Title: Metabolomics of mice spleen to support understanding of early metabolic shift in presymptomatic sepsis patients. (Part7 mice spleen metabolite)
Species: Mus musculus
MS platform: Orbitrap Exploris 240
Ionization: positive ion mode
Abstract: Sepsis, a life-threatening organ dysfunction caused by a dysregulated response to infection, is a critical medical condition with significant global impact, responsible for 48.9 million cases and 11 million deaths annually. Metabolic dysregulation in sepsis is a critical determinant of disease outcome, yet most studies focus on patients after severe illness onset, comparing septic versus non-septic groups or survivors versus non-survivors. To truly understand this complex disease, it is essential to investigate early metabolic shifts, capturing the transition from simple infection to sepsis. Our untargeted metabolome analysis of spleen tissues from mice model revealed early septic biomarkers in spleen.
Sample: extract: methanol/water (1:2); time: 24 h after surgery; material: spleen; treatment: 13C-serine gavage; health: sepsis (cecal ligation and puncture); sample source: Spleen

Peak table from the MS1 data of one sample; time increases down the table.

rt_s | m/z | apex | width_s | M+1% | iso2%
465 | 246.222 | 4.0e5 | 3 | - | -
465 | 97.101 | 3.4e5 | 3 | - | -
465 | 133.101 | 3.0e5 | 4 | - | -
466 | 821.592 | 1.1e6 | 3 | - | -
466 | 736.467 | 9.3e5 | 4 | - | -
466 | 763.052 | 8.9e5 | 3 | - | -
466 | 859.048 | 6.5e5 | 3 | - | -
466 | 793.120 | 5.3e5 | 4 | - | -
466 | 304.894 | 4.4e5 | 79 | - | -
466 | 858.877 | 3.7e5 | 4 | - | -
466 | 203.086 | 3.4e5 | 13 | - | -
467 | 109.101 | 1.1e6 | 5 | - | -
467 | 821.440 | 8.5e5 | 5 | - | -
467 | 762.909 | 7.0e5 | 3 | - | -
467 | 889.807 | 6.5e5 | 3 | - | -
467 | 821.670 | 6.4e5 | 6 | - | -
467 | 255.158 | 5.5e5 | 7 | - | -
467 | 890.059 | 5.2e5 | 3 | - | -
467 | 821.821 | 5.0e5 | 3 | - | -
467 | 889.973 | 4.1e5 | 5 | - | -
467 | 890.227 | 3.5e5 | 5 | - | -
467 | 821.515 | 1.2e6 | 3 | - | -
467 | 762.838 | 7.3e5 | 3 | - | -
467 | 762.980 | 7.1e5 | 4 | - | -
467 | 821.902 | 6.2e5 | 5 | - | -
467 | 241.178 | 4.2e5 | 3 | - | -
467 | 821.359 | 3.7e5 | 4 | - | -
468 | 195.138 | 3.7e5 | 3 | - | -
468 | 217.143 | 3.4e5 | 5 | - | -
469 | 346.222 | 9.2e5 | 3 | - | -
469 | 191.164 | 5.9e5 | 3 | - | -
469 | 219.138 | 3.3e5 | 6 | - | -
469 | 225.061 | 3.1e6 | 3 | - | -
469 | 225.043 | 1.1e6 | 3 | - | -
469 | 237.079 | 7.5e5 | 3 | - | -
469 | 264.055 | 7.2e5 | 3 | - | -
469 | 265.053 | 4.8e5 | 3 | - | -
470 | 448.218 | 1.7e6 | 3 | - | -
470 | 240.196 | 5.4e5 | 3 | - | -
470 | 183.138 | 3.0e5 | 11 | - | -
471 | 265.104 | 8.8e5 | 3 | - | -
471 | 170.154 | 7.4e5 | 3 | - | -
471 | 237.157 | 6.2e5 | 3 | - | -
471 | 241.141 | 4.2e5 | 3 | - | -
471 | 215.164 | 4.1e5 | 5 | - | -
471 | 308.170 | 5.4e5 | 3 | - | -
471 | 237.147 | 4.9e5 | 4 | - | -
471 | 81.070 | 4.3e5 | 5 | - | -
471 | 185.154 | 3.0e5 | 5 | - | -
472 | 317.243 | 7.2e5 | 3 | - | -
472 | 442.337 | 4.5e5 | 5 | - | -
472 | 102.091 | 3.2e5 | 4 | - | -
473 | 254.994 | 5.2e5 | 3 | - | -
473 | 176.989 | 4.3e5 | 3 | - | -
473 | 90.977 | 4.2e5 | 79 | - | -
473 | 174.992 | 1.6e6 | 3 | - | -
473 | 534.255 | 1.0e6 | 3 | - | -
473 | 348.990 | 6.8e5 | 3 | - | -
473 | 350.987 | 6.1e5 | 3 | - | -
473 | 98.984 | 5.8e5 | 3 | - | -
473 | 244.206 | 4.4e5 | 3 | - | -
474 | 923.266 | 4.6e5 | 7 | 156 | -
474 | 392.228 | 4.6e5 | 3 | - | -
474 | 923.709 | 4.1e5 | 5 | - | -
474 | 809.527 | 3.6e5 | 4 | - | -
475 | 376.259 | 2.0e6 | 3 | 24 | -
475 | 831.138 | 9.6e5 | 5 | - | -
475 | 831.339 | 8.5e5 | 4 | - | -
475 | 831.239 | 8.4e5 | 6 | - | -
475 | 755.763 | 5.8e5 | 6 | - | -
475 | 923.153 | 5.4e5 | 3 | 163 | -
475 | 830.937 | 5.1e5 | 6 | 156 | -
475 | 755.854 | 4.5e5 | 4 | - | -
475 | 755.945 | 3.9e5 | 5 | - | -
475 | 831.539 | 3.9e5 | 5 | - | -
475 | 809.227 | 3.8e5 | 4 | - | -
475 | 831.039 | 9.3e5 | 5 | - | -
475 | 923.377 | 7.4e5 | 5 | - | -
475 | 755.580 | 4.8e5 | 5 | - | -
475 | 755.671 | 4.7e5 | 6 | - | -
475 | 755.492 | 4.3e5 | 4 | - | -
475 | 308.185 | 4.2e5 | 3 | - | -
476 | 202.180 | 6.6e5 | 3 | - | -
476 | 242.211 | 5.1e5 | 4 | - | -
476 | 266.139 | 3.0e5 | 3 | - | -
477 | 620.291 | 7.1e5 | 3 | - | -
478 | 225.149 | 1.4e6 | 3 | - | -
478 | 396.274 | 3.2e5 | 3 | - | -
479 | 81.070 | 1.4e6 | 3 | - | -
479 | 139.148 | 1.4e6 | 3 | - | -
479 | 97.101 | 4.9e5 | 3 | - | -
479 | 177.127 | 3.9e5 | 3 | - | -
479 | 277.179 | 3.6e5 | 4 | - | -
479 | 249.185 | 7.3e5 | 3 | - | -
479 | 309.204 | 5.6e5 | 4 | - | -
479 | 187.148 | 3.4e5 | 3 | - | -
479 | 427.317 | 3.2e5 | 3 | - | -
480 | 632.171 | 3.3e5 | 3 | - | -
481 | 209.154 | 1.4e6 | 4 | - | -
481 | 225.196 | 1.2e6 | 3 | - | -
481 | 376.298 | 5.3e5 | 20 | 28 | -
481 | 285.206 | 3.1e5 | 5 | - | -
481 | 360.324 | 3.0e6 | 20 | 22 | -
481 | 228.269 | 7.7e5 | 3 | - | -
481 | 318.281 | 5.4e5 | 3 | - | -
482 | 295.190 | 5.0e5 | 3 | - | -
482 | 355.246 | 3.6e5 | 3 | - | -
482 | 446.238 | 3.5e5 | 3 | - | -
483 | 198.185 | 7.3e5 | 3 | - | -
483 | 369.384 | 3.3e5 | 9 | - | -
484 | 288.290 | 1.0e6 | 6 | - | -
484 | 227.201 | 7.5e5 | 3 | - | -
484 | 384.274 | 3.4e5 | 5 | - | -
484 | 210.185 | 3.0e5 | 4 | - | -
484 | 648.149 | 1.4e6 | 3 | 38 | -
484 | 302.269 | 1.2e6 | 3 | - | -
484 | 437.194 | 5.7e5 | 3 | - | -
484 | 171.138 | 5.5e5 | 15 | - | -
484 | 119.085 | 3.9e5 | 3 | - | -
484 | 223.169 | 3.7e5 | 12 | - | -
484 | 319.175 | 3.3e5 | 3 | - | -
484 | 184.170 | 3.3e5 | 3 | - | -
485 | 249.206 | 1.8e6 | 5 | 11 | -
485 | 219.138 | 9.7e5 | 3 | - | -
485 | 173.154 | 4.1e5 | 4 | - | -
486 | 68.576 | 1.9e6 | 3 | - | -
486 | 648.202 | 8.3e5 | 3 | - | -
486 | 617.154 | 6.6e5 | 3 | - | -
486 | 359.316 | 5.8e5 | 12 | - | -
486 | 620.364 | 4.2e5 | 3 | - | -
486 | 716.101 | 4.2e5 | 3 | - | -
486 | 68.688 | 4.1e5 | 3 | - | -
486 | 254.211 | 4.1e5 | 3 | - | -
486 | 700.136 | 3.4e5 | 3 | - | -
486 | 381.298 | 9.1e5 | 13 | 22 | -
486 | 230.248 | 8.6e5 | 3 | - | -
487 | 214.253 | 4.2e5 | 3 | - | -
488 | 231.159 | 3.2e6 | 3 | 13 | -
488 | 171.102 | 1.9e6 | 3 | 9 | -
488 | 189.112 | 8.1e5 | 3 | - | -
488 | 129.055 | 7.4e5 | 3 | - | -
488 | 253.180 | 4.5e5 | 5 | - | -
488 | 143.070 | 4.5e5 | 3 | - | -
488 | 331.217 | 3.7e5 | 3 | - | -
488 | 111.044 | 3.2e5 | 3 | - | -
488 | 227.164 | 2.1e6 | 3 | 14 | -
488 | 209.154 | 1.5e6 | 4 | 14 | -
488 | 249.146 | 8.4e5 | 3 | - | -
488 | 706.328 | 4.1e5 | 3 | - | -
488 | 135.117 | 4.0e5 | 4 | - | -
488 | 200.237 | 3.1e5 | 3 | - | -
489 | 221.117 | 1.2e6 | 3 | - | -
489 | 277.180 | 9.9e5 | 3 | - | -
489 | 177.127 | 3.6e5 | 5 | - | -
489 | 294.206 | 3.4e5 | 5 | - | -
489 | 149.060 | 3.1e5 | 3 | - | -
489 | 153.127 | 3.1e5 | 4 | - | -
489 | 219.174 | 3.1e5 | 8 | - | -
490 | 256.227 | 2.9e6 | 3 | 17 | -
490 | 191.143 | 2.8e6 | 3 | 13 | -
490 | 278.209 | 1.3e6 | 3 | 15 | -
490 | 290.269 | 1.2e6 | 3 | 16 | -
490 | 310.235 | 7.4e5 | 3 | - | -
490 | 135.080 | 4.3e5 | 3 | - | -
490 | 172.170 | 2.0e6 | 3 | - | -
490 | 387.193 | 3.6e5 | 3 | - | -
493 | 251.070 | 3.2e6 | 3 | 17 | -
493 | 347.125 | 1.2e6 | 4 | 22 | -
493 | 311.128 | 4.7e5 | 3 | - | -
493 | 223.075 | 3.2e5 | 3 | - | -
494 | 230.248 | 4.5e5 | 4 | - | -
494 | 177.055 | 7.9e5 | 3 | - | -
494 | 163.039 | 4.4e5 | 5 | - | -
494 | 251.128 | 4.3e5 | 3 | - | -
494 | 129.127 | 4.0e5 | 3 | - | -
495 | 239.162 | 9.2e5 | 5 | 13 | -
495 | 689.929 | 3.3e5 | 8 | - | -
496 | 111.117 | 1.1e6 | 5 | - | -
496 | 304.300 | 7.2e5 | 3 | 25 | -
496 | 229.143 | 6.5e5 | 3 | - | -
496 | 263.081 | 5.8e5 | 4 | - | -
496 | 535.335 | 1.6e6 | 3 | 61 | -
496 | 491.309 | 1.4e6 | 3 | 58 | -
496 | 224.062 | 7.3e5 | 3 | - | -
496 | 298.082 | 6.0e5 | 3 | - | -
496 | 299.078 | 4.4e5 | 3 | - | -
497 | 297.082 | 2.8e6 | 3 | - | -
497 | 288.290 | 1.5e6 | 3 | 20 | -
497 | 315.093 | 1.2e6 | 3 | - | -
497 | 469.296 | 9.7e5 | 4 | 55 | -
497 | 337.075 | 8.7e5 | 3 | 25 | -
497 | 299.062 | 7.6e5 | 3 | - | -
497 | 332.120 | 7.5e5 | 3 | - | -
497 | 225.060 | 6.6e5 | 3 | - | -
497 | 288.253 | 6.6e5 | 3 | - | -
497 | 430.888 | 5.2e5 | 3 | - | -
497 | 432.885 | 4.3e5 | 3 | - | -
497 | 447.784 | 3.5e5 | 3 | - | -
498 | 268.227 | 7.0e5 | 4 | - | -
498 | 700.427 | 5.6e5 | 3 | - | -
498 | 744.453 | 5.2e5 | 3 | - | -
498 | 656.400 | 4.7e5 | 3 | - | -
498 | 788.480 | 4.6e5 | 3 | - | -
499 | 325.201 | 5.5e5 | 4 | - | -
499 | 689.427 | 4.3e5 | 4 | 57 | -
499 | 337.271 | 3.6e5 | 12 | - | -
500 | 645.401 | 1.4e6 | 3 | 73 | -
500 | 667.414 | 9.6e5 | 4 | 73 | -
500 | 185.154 | 4.2e5 | 4 | - | -
500 | 167.143 | 3.8e5 | 3 | - | -
500 | 601.374 | 2.1e6 | 3 | 74 | -
500 | 623.388 | 1.9e6 | 4 | 65 | -
500 | 209.190 | 8.1e5 | 4 | - | -
500 | 249.183 | 7.8e5 | 5 | - | -
500 | 135.117 | 3.5e5 | 5 | - | -
501 | 557.348 | 3.3e6 | 4 | 59 | -
501 | 579.361 | 2.7e6 | 3 | 60 | -
501 | 191.179 | 7.7e5 | 4 | - | -
501 | 310.201 | 6.9e5 | 3 | - | -
502 | 469.296 | 2.9e6 | 3 | 53 | -
502 | 327.078 | 2.6e6 | 3 | 18 | -
502 | 294.206 | 1.2e6 | 3 | - | -
502 | 221.117 | 5.2e5 | 3 | - | -
502 | 920.558 | 4.7e5 | 3 | 47 | -
502 | 272.258 | 4.2e5 | 3 | - | -
502 | 447.283 | 2.3e6 | 4 | 54 | -
502 | 425.270 | 1.7e6 | 3 | 40 | -
502 | 788.479 | 1.6e6 | 3 | 40 | 13
502 | 832.506 | 1.3e6 | 3 | 45 | -
502 | 175.096 | 7.4e5 | 3 | - | -
502 | 876.532 | 7.2e5 | 4 | 47 | -
502 | 211.169 | 4.6e5 | 9 | - | -
503 | 700.427 | 2.1e6 | 3 | 40 | 10
503 | 744.453 | 2.0e6 | 4 | 42 | 10
503 | 656.401 | 1.9e6 | 3 | 37 | -
503 | 231.159 | 1.5e6 | 3 | 16 | -
503 | 403.256 | 6.3e5 | 4 | 65 | -
503 | 101.023 | 4.9e5 | 3 | - | -
503 | 119.034 | 4.6e5 | 3 | - | -
503 | 269.173 | 3.6e5 | 3 | - | -
504 | 612.374 | 1.6e6 | 3 | 38 | -
504 | 568.348 | 1.4e6 | 4 | 37 | -
504 | 524.322 | 9.2e5 | 3 | 37 | -
504 | 480.296 | 5.7e5 | 3 | 39 | -
504 | 436.270 | 4.6e5 | 3 | - | -
504 | 309.206 | 1.8e6 | 3 | 17 | -
505 | 345.275 | 3.3e6 | 3 | 16 | -
505 | 367.257 | 4.2e5 | 3 | - | -
506 | 239.164 | 1.8e6 | 3 | 13 | -
506 | 183.102 | 4.5e5 | 5 | - | -
506 | 256.191 | 3.8e5 | 3 | - | -
506 | 330.227 | 3.4e5 | 3 | - | -
507 | 310.201 | 7.5e5 | 3 | - | -
507 | 368.301 | 3.8e5 | 3 | - | -
507 | 205.159 | 3.4e5 | 4 | - | -
508 | 301.248 | 6.7e5 | 3 | - | -
509 | 324.274 | 3.2e6 | 4 | 16 | -
509 | 291.196 | 1.1e6 | 4 | 24 | -
509 | 331.188 | 8.1e5 | 4 | 18 | -
509 | 165.055 | 3.6e5 | 3 | - | -
509 | 253.143 | 3.6e5 | 4 | - | -
510 | 365.278 | 7.4e5 | 3 | - | -
510 | 240.232 | 4.1e5 | 3 | - | -
510 | 186.185 | 3.1e5 | 3 | - | -
511 | 280.248 | 8.1e5 | 3 | - | -
511 | 263.222 | 4.8e5 | 4 | - | -
511 | 161.096 | 2.9e6 | 4 | 12 | -
511 | 277.180 | 2.7e6 | 3 | 18 | -
511 | 354.285 | 2.0e6 | 3 | 16 | -
511 | 203.107 | 1.8e6 | 3 | 15 | -
511 | 221.117 | 1.2e6 | 4 | 17 | -
511 | 238.144 | 6.1e5 | 3 | - | -
511 | 294.206 | 4.0e5 | 4 | - | -
511 | 320.243 | 3.7e5 | 7 | - | -
511 | 315.135 | 3.6e5 | 4 | - | -
513 | 230.211 | 4.2e5 | 4 | - | -
517 | 235.169 | 1.2e6 | 3 | 16 | -
517 | 256.300 | 7.8e5 | 5 | 20 | -
520 | 171.102 | 3.1e6 | 3 | 8 | -
520 | 267.157 | 7.9e5 | 3 | - | -
520 | 189.112 | 7.3e5 | 3 | - | -
520 | 129.055 | 5.9e5 | 3 | - | -
520 | 87.044 | 5.5e5 | 4 | - | -
521 | 101.060 | 3.3e5 | 5 | - | -
521 | 297.243 | 5.0e5 | 3 | 18 | -
521 | 315.253 | 4.0e5 | 3 | - | -
522 | 682.290 | 5.3e5 | 60 | 33 | -
522 | 337.235 | 5.3e5 | 3 | - | -
522 | 332.279 | 5.2e5 | 3 | - | -
522 | 279.232 | 4.8e5 | 3 | - | -
522 | 382.296 | 4.7e5 | 3 | 26 | -
523 | 315.264 | 7.1e5 | 7 | 22 | -
523 | 490.293 | 3.0e5 | 3 | - | -
525 | 189.073 | 1.4e6 | 80 | - | -
525 | 219.174 | 3.8e5 | 7 | - | -
525 | 297.204 | 6.1e5 | 62 | - | -
526 | 212.201 | 5.0e5 | 4 | - | -
526 | 279.204 | 3.6e5 | 3 | - | -
526 | 353.266 | 3.2e5 | 59 | - | -
526 | 177.127 | 3.2e5 | 5 | - | -
526 | 98.984 | 3.2e5 | 3 | - | -
528 | 444.362 | 2.1e6 | 5 | 26 | -
528 | 451.276 | 1.1e6 | 5 | 35 | -
528 | 635.151 | 3.3e5 | 3 | - | -
528 | 93.630 | 3.3e6 | 3 | - | -
528 | 429.340 | 1.7e6 | 3 | - | -
528 | 540.269 | 1.5e6 | 3 | 38 | -
528 | 841.653 | 1.3e6 | 3 | - | -
528 | 467.239 | 1.1e6 | 3 | 24 | -
528 | 376.293 | 1.0e6 | 3 | - | -
528 | 213.149 | 8.8e5 | 5 | - | -
528 | 879.551 | 8.8e5 | 3 | - | -
528 | 863.587 | 8.3e5 | 3 | - | -
528 | 93.628 | 5.4e5 | 3 | - | -
528 | 581.232 | 5.2e5 | 4 | - | -
528 | 412.336 | 4.9e5 | 3 | - | -
528 | 868.657 | 4.7e5 | 3 | - | -
528 | 413.320 | 4.3e5 | 3 | - | -
528 | 613.169 | 4.1e5 | 4 | - | -
528 | 513.244 | 3.8e5 | 3 | - | -
528 | 503.290 | 3.7e5 | 3 | - | -
528 | 474.354 | 3.6e5 | 4 | - | -
528 | 107.588 | 3.1e5 | 3 | - | -
529 | 315.301 | 1.5e6 | 4 | 19 | -
529 | 316.321 | 6.4e5 | 3 | - | -
529 | 267.172 | 5.2e5 | 7 | - | -
530 | 202.078 | 2.3e6 | 5 | 9 | -
530 | 783.553 | 1.4e6 | 3 | 50 | -
530 | 778.597 | 6.1e5 | 3 | - | -
530 | 203.086 | 5.2e5 | 4 | - | -
530 | 457.358 | 3.8e5 | 3 | - | -
530 | 257.211 | 1.3e6 | 4 | - | -
530 | 366.285 | 8.8e5 | 3 | 17 | -
530 | 349.259 | 7.7e5 | 3 | 18 | -
531 | 310.310 | 1.3e6 | 12 | 24 | -
531 | 387.214 | 6.8e5 | 3 | - | -
532 | 335.125 | 1.2e6 | 4 | 23 | -
532 | 248.258 | 3.9e5 | 3 | - | -
532 | 351.099 | 3.4e5 | 3 | - | -
532 | 163.039 | 1.8e6 | 4 | - | -
532 | 195.102 | 5.4e5 | 4 | - | -
532 | 265.216 | 4.7e5 | 4 | - | -
533 | 266.209 | 1.3e6 | 4 | 16 | -
533 | 269.248 | 5.0e5 | 5 | - | -
533 | 223.097 | 3.9e5 | 4 | - | -
534 | 332.293 | 3.3e5 | 8 | - | -
534 | 381.297 | 3.4e5 | 12 | 27 | -
536 | 361.222 | 1.8e6 | 3 | 20 | -
536 | 383.204 | 7.7e5 | 3 | - | -
536 | 129.055 | 6.4e5 | 4 | - | -
536 | 203.128 | 4.6e5 | 4 | - | -
536 | 281.173 | 4.3e5 | 3 | - | -
536 | 217.143 | 3.3e5 | 9 | - | -
536 | 389.112 | 2.9e6 | 3 | 31 | 14
536 | 297.082 | 2.5e6 | 3 | - | -
536 | 222.183 | 1.5e6 | 3 | - | -
536 | 223.064 | 1.1e6 | 4 | - | -
536 | 167.055 | 7.1e5 | 3 | - | -
536 | 371.101 | 6.6e5 | 3 | 26 | -
536 | 298.082 | 4.9e5 | 3 | - | -
536 | 299.062 | 3.5e5 | 3 | - | -
538 | 301.141 | 3.3e6 | 3 | 16 | -
538 | 181.050 | 4.5e5 | 3 | - | -
538 | 317.115 | 3.5e5 | 4 | - | -
539 | 233.211 | 4.9e5 | 4 | - | -
540 | 185.117 | 2.1e6 | 4 | 12 | -
541 | 399.235 | 6.2e5 | 4 | 21 | -
541 | 359.243 | 3.2e5 | 4 | - | -
542 | 271.227 | 1.3e6 | 5 | 19 | -
542 | 285.242 | 8.5e5 | 5 | 19 | -
543 | 297.204 | 2.8e6 | 4 | 17 | -
544 | 191.086 | 2.1e6 | 3 | 15 | -
544 | 275.222 | 7.9e5 | 4 | - | -
544 | 233.190 | 7.3e5 | 3 | - | -
544 | 292.285 | 7.0e5 | 3 | - | -
544 | 275.258 | 7.5e5 | 4 | - | -
544 | 392.281 | 6.6e5 | 5 | - | -
544 | 397.237 | 6.5e5 | 6 | 19 | -
544 | 355.215 | 3.3e5 | 3 | - | -
544 | 415.247 | 3.1e5 | 6 | - | -
545 | 719.491 | 7.8e5 | 3 | 45 | -
545 | 357.244 | 4.6e5 | 5 | - | -
545 | 406.297 | 4.0e5 | 4 | - | -
545 | 375.255 | 3.3e5 | 5 | - | -
545 | 727.478 | 3.3e5 | 3 | - | -
546 | 321.166 | 7.2e5 | 3 | - | -
547 | 297.082 | 4.8e5 | 4 | - | -
548 | 200.201 | 1.2e6 | 5 | 13 | -
548 | 416.367 | 1.5e6 | 4 | 25 | -
548 | 363.320 | 3.2e5 | 3 | - | -
550 | 247.227 | 8.3e5 | 7 | 17 | -
551 | 423.241 | 5.7e5 | 4 | - | -
552 | 440.268 | 2.6e6 | 4 | 20 | -
552 | 336.311 | 2.3e6 | 4 | 21 | -
552 | 443.205 | 2.1e6 | 4 | 21 | -
552 | 421.223 | 1.3e6 | 4 | 25 | -
552 | 416.268 | 1.2e6 | 4 | 18 | -
552 | 319.284 | 8.6e5 | 4 | 19 | -
552 | 459.179 | 8.1e5 | 4 | 19 | -
552 | 291.253 | 1.3e6 | 9 | 17 | -
